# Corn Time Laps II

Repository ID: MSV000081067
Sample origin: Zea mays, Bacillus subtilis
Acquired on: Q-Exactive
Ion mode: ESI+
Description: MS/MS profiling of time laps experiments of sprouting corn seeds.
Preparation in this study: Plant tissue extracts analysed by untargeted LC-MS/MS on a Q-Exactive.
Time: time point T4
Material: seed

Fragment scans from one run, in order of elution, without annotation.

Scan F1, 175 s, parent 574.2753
m=140.068;h=153, m=299.137;h=104, m=353.147;h=566, m=395.194;h=75, m=412.221;h=417, m=424.221;h=73, m=454.232;h=283, m=538.250;h=40, m=574.274;h=999

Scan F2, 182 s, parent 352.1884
m=97.065;h=52, m=98.096;h=170, m=162.055;h=147, m=166.050;h=448, m=263.138;h=166, m=307.128;h=999

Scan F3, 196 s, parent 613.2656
m=147.044;h=718, m=204.102;h=999, m=218.117;h=237, m=275.175;h=230, m=421.212;h=346, m=613.266;h=451

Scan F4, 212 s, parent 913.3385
m=216.899;h=51, m=242.079;h=107, m=256.096;h=106, m=287.136;h=243, m=348.383;h=75, m=463.185;h=999, m=605.061;h=59, m=647.721;h=64

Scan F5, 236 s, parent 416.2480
m=86.096;h=41, m=99.080;h=56, m=122.027;h=49, m=124.136;h=47, m=149.171;h=56, m=161.131;h=47, m=216.108;h=45, m=230.120;h=339, m=277.216;h=101, m=295.225;h=65, m=300.674;h=46, m=344.750;h=52, m=410.796;h=48, m=416.242;h=999

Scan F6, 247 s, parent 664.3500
m=76.022;h=99, m=85.086;h=55, m=151.112;h=361, m=162.023;h=142, m=177.128;h=64, m=179.049;h=280, m=275.200;h=101, m=293.211;h=315, m=307.227;h=999, m=308.091;h=276, m=657.480;h=83, m=658.228;h=79

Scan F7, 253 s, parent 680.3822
m=81.065;h=25, m=91.100;h=27, m=134.126;h=26, m=210.075;h=33, m=245.172;h=30, m=305.084;h=563, m=323.965;h=32, m=356.278;h=33, m=386.814;h=32, m=398.289;h=368, m=482.308;h=137, m=585.867;h=32, m=680.384;h=999

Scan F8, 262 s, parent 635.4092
m=86.096;h=44, m=140.068;h=999, m=181.134;h=101, m=209.129;h=182, m=322.212;h=99

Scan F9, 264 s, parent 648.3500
m=76.022;h=91, m=121.102;h=111, m=148.898;h=58, m=155.136;h=63, m=162.022;h=290, m=179.048;h=421, m=233.060;h=118, m=277.216;h=854, m=308.090;h=84, m=309.242;h=999, m=366.242;h=72, m=381.677;h=59, m=411.022;h=60, m=417.725;h=69

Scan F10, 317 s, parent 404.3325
m=89.042;h=377, m=95.086;h=43, m=100.076;h=78, m=148.079;h=999, m=264.269;h=45, m=282.279;h=198, m=300.289;h=151, m=386.310;h=58

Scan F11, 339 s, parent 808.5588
m=86.097;h=219, m=125.000;h=53, m=146.982;h=244, m=184.073;h=999, m=625.517;h=140, m=749.510;h=90

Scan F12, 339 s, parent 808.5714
m=86.097;h=195, m=125.000;h=51, m=146.982;h=208, m=184.073;h=999, m=625.516;h=126, m=749.508;h=81, m=808.577;h=103
